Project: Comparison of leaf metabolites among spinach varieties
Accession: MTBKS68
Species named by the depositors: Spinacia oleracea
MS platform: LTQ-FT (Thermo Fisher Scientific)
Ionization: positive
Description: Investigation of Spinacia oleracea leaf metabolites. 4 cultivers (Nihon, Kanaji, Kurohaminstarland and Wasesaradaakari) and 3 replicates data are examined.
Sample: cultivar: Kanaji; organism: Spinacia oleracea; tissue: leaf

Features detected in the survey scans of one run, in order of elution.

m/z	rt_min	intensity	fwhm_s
376.031	44.28	2.2e4	18
610.268	44.28	5.8e3	16
266.233	44.31	3.1e4	100
752.524	44.31	2.3e4	118
376.042	44.33	3.4e4	10
784.637	44.33	2.1e4	110
394.337	44.36	1.3e4	43
392.275	44.36	9.1e3	56
779.527	44.41	2.9e4	22
392.789	44.41	1.1e4	63
785.478	44.41	7.9e3	12
607.265	44.43	1.2e4	9
376.031	44.46	2.1e4	15
188.019	44.46	1.2e4	16
390.279	44.48	2.5e4	31
142.097	44.48	2.0e4	24
609.264	44.48	2.0e4	175
782.546	44.48	1.2e4	22
959.573	44.48	1.1e4	16
937.545	44.48	8.7e3	21
780.462	44.48	7.8e3	33
540.600	44.48	7.3e3	18
787.561	44.48	4.8e3	12
1132.743	44.53	1.6e4	29
856.526	44.53	1.3e4	16
775.554	44.53	6.4e3	10
787.581	44.55	5.7e3	9
714.479	44.58	6.2e3	15
784.510	44.60	1.2e4	9
541.282	44.63	1.6e4	27
249.206	44.65	1.8e4	105
607.266	44.65	1.6e4	84
376.031	44.68	2.4e4	32
382.029	44.70	1.3e4	39
785.492	44.70	5.9e3	21
610.269	44.73	6.9e3	22
540.597	44.73	4.7e3	26
1394.872	44.76	1.7e4	67
378.028	44.76	1.6e4	26
189.018	44.78	8.6e3	20
235.164	44.78	7.0e3	27
954.664	44.78	5.4e3	14
488.773	44.81	1.0e4	11
392.302	44.83	2.7e4	15
261.533	44.83	1.4e4	15
758.587	44.83	9.6e3	9
880.064	44.83	8.3e3	8
327.272	44.83	6.2e3	9
142.097	44.86	1.7e4	17
376.022	44.86	6.5e3	20
469.354	44.88	1.7e4	73
762.494	44.88	1.3e4	17
784.481	44.88	9.4e3	48
780.472	44.88	9.3e3	15
392.804	44.91	9.1e3	15
392.269	44.91	6.1e3	47
261.530	44.93	7.7e3	11
522.356	44.96	4.6e4	20
392.284	44.96	3.3e4	53
390.279	44.96	2.0e4	26
784.501	44.96	1.7e4	63
784.492	44.96	1.6e4	66
261.527	44.96	1.1e4	18
784.649	44.96	9.1e3	41
786.528	44.96	8.1e3	166
787.562	44.96	7.4e3	35
390.258	44.96	6.1e3	15
954.643	44.98	6.6e3	17
394.336	45.03	1.1e4	11
784.451	45.03	6.7e3	11
782.546	45.06	1.3e4	41
235.165	45.11	7.3e3	37
188.020	45.13	1.4e4	6
390.781	45.13	1.3e4	24
1097.877	45.13	1.2e4	56
636.425	45.13	9.7e3	14
1133.750	45.13	7.1e3	11
392.803	45.13	5.9e3	8
304.642	45.16	8.0e3	8
785.501	45.16	7.8e3	14
540.621	45.16	6.3e3	17
839.499	45.21	2.0e4	133
188.019	45.21	9.9e3	11
610.267	45.21	5.4e3	14
378.029	45.24	1.8e4	43
541.282	45.26	2.1e4	60
376.031	45.26	2.1e4	23
390.279	45.26	1.8e4	35
758.586	45.26	6.5e3	9
142.097	45.29	1.6e4	18
617.421	45.29	1.4e4	32
887.572	45.29	1.2e4	21
811.921	45.31	2.0e4	41
810.378	45.31	1.4e4	74
143.118	45.31	7.4e3	8
784.470	45.31	7.2e3	34
784.481	45.34	9.6e3	54
602.412	45.34	9.5e3	14
380.025	45.34	7.0e3	20
392.287	45.36	3.5e4	94
726.361	45.36	1.2e4	14
758.541	45.36	7.2e3	11
1393.869	45.39	3.3e4	211
810.400	45.39	1.6e4	57
1495.691	45.39	1.5e4	67
1120.730	45.39	1.5e4	49
378.041	45.41	2.4e4	6
601.436	45.41	2.2e4	12
779.561	45.41	6.6e3	17
376.042	45.44	4.2e4	12
392.302	45.44	3.2e4	8
778.525	45.44	2.0e4	17
142.097	45.44	1.8e4	6
788.600	45.44	1.4e4	19
760.577	45.44	9.8e3	17
601.444	45.44	9.2e3	36
392.802	45.44	8.6e3	22
390.286	45.46	7.6e3	22
380.038	45.46	6.1e3	20
390.781	45.49	9.3e3	17
390.275	45.49	7.4e3	11
784.670	45.49	6.2e3	8
781.542	45.52	2.7e4	38
376.031	45.52	2.1e4	19
621.272	45.52	1.3e4	30
599.410	45.52	1.1e4	34
856.526	45.54	1.9e4	23
142.097	45.54	1.4e4	12
650.440	45.54	1.4e4	38
784.505	45.54	1.3e4	43
803.560	45.54	1.0e4	12
392.275	45.54	9.9e3	42
378.046	45.59	5.2e3	12
811.379	45.62	5.7e3	54
583.415	45.65	1.9e4	13
392.785	45.65	1.4e4	56
394.327	45.65	8.9e3	8
601.409	45.70	1.9e4	37
1132.743	45.70	1.0e4	11
840.503	45.70	8.0e3	21
750.508	45.72	4.6e4	47
785.525	45.72	3.0e4	216
784.636	45.72	1.8e4	75
142.097	45.72	1.6e4	11
810.880	45.72	1.3e4	57
412.271	45.72	1.0e4	10
392.275	45.72	9.9e3	22
143.118	45.72	9.3e3	13
540.598	45.72	5.6e3	18
376.031	45.78	1.9e4	22
784.672	45.78	5.6e3	11
327.271	45.81	9.2e3	11
376.042	45.83	3.0e4	11
392.302	45.83	2.7e4	6
411.770	45.83	1.3e4	107
261.533	45.83	1.0e4	29
810.938	45.83	4.8e3	17
392.282	45.89	2.3e4	8
610.267	45.89	7.4e3	33
758.543	45.89	7.2e3	26
784.508	45.91	1.6e4	13
261.528	45.91	9.9e3	29
1388.834	45.91	8.5e3	18
394.324	45.97	1.3e4	28
378.029	45.99	1.5e4	34
142.097	45.99	1.2e4	7
644.592	45.99	1.0e4	29
822.544	45.99	1.0e4	24
810.436	45.99	5.5e3	12
189.018	46.02	8.4e3	21
754.540	46.05	1.4e4	51
602.441	46.05	6.7e3	20
541.282	46.10	2.2e4	49
412.271	46.10	9.5e3	10
811.383	46.10	8.7e3	23
378.041	46.13	2.7e4	7
857.532	46.13	7.4e3	15
540.598	46.13	5.3e3	13
758.586	46.13	5.0e3	13
390.286	46.13	4.0e3	15
188.021	46.16	5.6e3	13
784.674	46.21	7.1e3	10
784.446	46.21	6.1e3	23
392.265	46.21	4.6e3	15
1392.865	46.24	4.5e4	218
469.354	46.24	1.9e4	88
378.028	46.24	1.8e4	23
784.510	46.24	1.4e4	18
781.542	46.24	1.3e4	42
804.064	46.24	1.2e4	23
235.183	46.24	4.7e3	8
781.525	46.27	1.6e4	29
390.278	46.27	1.1e4	20
392.272	46.27	6.5e3	10
1118.649	46.30	5.9e3	8
810.401	46.32	1.0e4	42
565.406	46.38	2.3e4	11
566.409	46.38	1.6e4	10
379.039	46.40	4.0e4	31
378.041	46.40	2.5e4	7
378.029	46.40	1.6e4	13
142.097	46.40	1.4e4	46
760.577	46.40	7.9e3	13
188.019	46.43	1.1e4	8
394.332	46.43	9.4e3	10
810.436	46.43	8.2e3	11
412.271	46.46	9.1e3	39
470.357	46.46	9.0e3	11
1392.921	46.46	5.8e3	7
390.267	46.46	4.9e3	15
785.489	46.49	6.6e3	39
380.026	46.49	5.8e3	15
266.233	46.51	2.5e4	72
376.031	46.51	2.1e4	15
188.020	46.51	8.9e3	24
382.029	46.54	1.3e4	32
249.206	46.54	1.1e4	53
810.379	46.57	1.5e4	10
377.046	46.57	5.5e3	23
784.504	46.59	1.3e4	44
394.326	46.59	9.9e3	15
376.031	46.62	1.7e4	6
1072.242	46.62	1.5e4	11
378.028	46.62	1.4e4	16
601.388	46.62	5.3e3	23
822.545	46.65	1.1e4	31
376.044	46.67	2.8e4	6
393.299	46.67	6.8e3	11
1132.744	46.70	1.2e4	50
601.444	46.70	1.2e4	13
888.576	46.70	1.1e4	7
143.118	46.70	7.4e3	35
602.439	46.73	1.4e4	21
666.606	46.73	1.3e4	42
784.650	46.73	9.5e3	13
785.503	46.73	5.5e3	10
376.023	46.73	4.9e3	30
1123.618	46.73	4.1e3	19
551.352	46.78	8.2e3	44
787.558	46.78	6.0e3	25
784.698	46.78	4.7e3	18
583.415	46.81	2.1e4	13
599.411	46.81	1.5e4	37
784.504	46.81	1.2e4	32
300.714	46.81	8.4e3	20
784.447	46.81	5.9e3	13
601.435	46.84	2.5e4	8
392.267	46.84	5.5e3	11
142.097	46.86	1.3e4	30
394.319	46.86	1.2e4	24
811.381	46.86	7.2e3	29
540.957	46.86	6.1e3	18
787.581	46.86	6.0e3	26
726.361	46.92	2.3e4	49
902.670	46.92	9.0e3	15
1118.653	46.92	5.3e3	15
740.524	46.94	3.5e4	77
635.432	46.94	2.5e4	28
728.524	46.94	2.4e4	90
188.019	46.94	1.2e4	12
784.452	46.94	6.0e3	63
376.031	46.97	1.8e4	15
803.560	46.97	9.3e3	30
261.531	46.97	6.6e3	19
784.617	47.00	4.4e4	23
541.282	47.00	1.8e4	50
434.772	47.00	9.6e3	23
394.321	47.03	8.7e3	21
613.484	47.06	7.4e3	7
1139.657	47.09	3.2e4	136
469.355	47.09	2.0e4	76
741.527	47.09	1.5e4	85
784.683	47.09	7.1e3	14
249.181	47.09	6.5e3	12
540.956	47.09	6.2e3	12
810.345	47.09	4.6e3	18
236.184	47.11	4.3e4	47
376.031	47.11	1.8e4	21
378.029	47.11	1.6e4	32
279.159	47.11	1.1e4	21
754.541	47.11	9.6e3	44
261.528	47.11	8.0e3	46
784.470	47.11	6.7e3	42
784.507	47.14	1.1e4	30
188.019	47.14	9.3e3	20
189.018	47.14	9.0e3	16
142.097	47.14	8.3e3	9
284.295	47.14	6.8e3	19
261.533	47.14	5.8e3	41
810.437	47.14	5.7e3	16
610.267	47.17	6.5e3	46
378.046	47.17	4.9e3	18
392.799	47.20	1.1e4	12
1125.685	47.20	8.9e3	24
787.615	47.20	6.1e3	12
380.026	47.20	5.5e3	48
352.244	47.23	8.1e3	37
327.271	47.23	7.6e3	45
901.668	47.26	1.7e4	82
785.498	47.26	6.5e3	35
602.392	47.29	3.2e3	14
784.631	47.32	1.6e4	14
1120.732	47.32	1.4e4	43
392.276	47.32	9.6e3	50
778.524	47.32	7.2e3	13
266.233	47.35	1.8e4	52
609.264	47.35	1.6e4	27
804.064	47.35	8.3e3	13
806.570	47.38	9.7e3	48
1218.777	47.38	7.5e3	9
411.770	47.41	9.1e3	13
378.028	47.44	1.5e4	15
188.019	47.44	1.0e4	18
376.042	47.48	2.8e4	18
378.041	47.48	2.6e4	11
810.402	47.51	1.0e4	40
1140.660	47.54	2.5e4	113
787.560	47.54	7.1e3	20
380.026	47.54	6.7e3	26
376.031	47.57	1.9e4	18
1125.688	47.57	1.2e4	16
143.118	47.57	5.7e3	16
784.480	47.60	1.0e4	54
785.021	47.60	7.6e3	14
236.184	47.62	2.9e4	9
785.500	47.62	9.6e3	57
394.329	47.65	1.2e4	12
781.525	47.65	6.8e3	14
376.023	47.65	3.6e3	16
261.533	47.71	1.8e4	7
393.731	47.71	1.7e4	70
1184.174	47.71	1.5e4	27
764.472	47.71	5.6e3	12
392.302	47.74	4.5e4	24
392.798	47.74	4.5e4	9
376.044	47.74	3.4e4	9
636.436	47.77	1.2e4	23
767.544	47.77	8.7e3	18
378.029	47.80	2.0e4	36
788.601	47.80	1.6e4	43
786.628	47.80	1.4e4	59
780.574	47.80	1.1e4	62
784.674	47.80	7.8e3	22
1139.729	47.80	7.2e3	16
643.577	47.80	6.4e3	25
787.616	47.80	5.9e3	12
393.230	47.83	3.1e4	23
261.533	47.83	1.9e4	52
1132.745	47.83	1.5e4	55
378.045	47.83	1.2e4	22
188.020	47.83	7.9e3	15
583.416	47.85	2.6e4	23
376.031	47.85	2.4e4	24
188.019	47.85	1.1e4	19
1356.741	47.85	1.0e4	20
392.298	47.88	3.3e4	65
786.612	47.88	2.5e4	31
767.484	47.88	1.4e4	20
261.529	47.88	1.3e4	38
236.179	47.88	4.7e3	22
392.288	47.91	3.8e4	174
1124.653	47.91	6.8e3	20
373.759	47.91	5.9e3	12
235.165	47.94	1.8e4	35
765.554	47.94	1.6e4	8
335.259	47.94	1.2e4	10
780.508	47.94	7.3e3	10
1056.816	47.97	2.5e4	20
541.283	47.97	1.2e4	18
810.905	47.97	9.7e3	17
747.552	47.97	7.6e3	21
617.421	48.02	4.3e4	65
644.593	48.02	3.0e4	28
393.230	48.02	2.8e4	16
784.509	48.02	1.5e4	13
602.411	48.02	1.4e4	28
394.326	48.02	1.2e4	23
188.019	48.02	1.2e4	26
1355.738	48.02	1.2e4	12
392.276	48.02	9.7e3	30
189.018	48.02	9.5e3	18
758.603	48.02	7.1e3	8
1494.014	48.05	2.1e4	40
748.526	48.05	1.8e4	42
747.535	48.05	1.6e4	29
831.578	48.05	1.5e4	28
300.714	48.05	1.3e4	19
261.528	48.05	9.4e3	11
304.642	48.05	8.4e3	10
748.388	48.05	5.6e3	17
864.588	48.07	3.5e4	38
609.264	48.07	2.1e4	19
1287.182	48.07	1.6e4	38
1103.709	48.07	1.2e4	91
1123.543	48.07	1.2e4	47
787.616	48.07	6.4e3	16
601.408	48.10	3.0e4	13
729.497	48.10	2.3e4	36
817.562	48.10	2.2e4	42
292.727	48.10	1.9e4	28
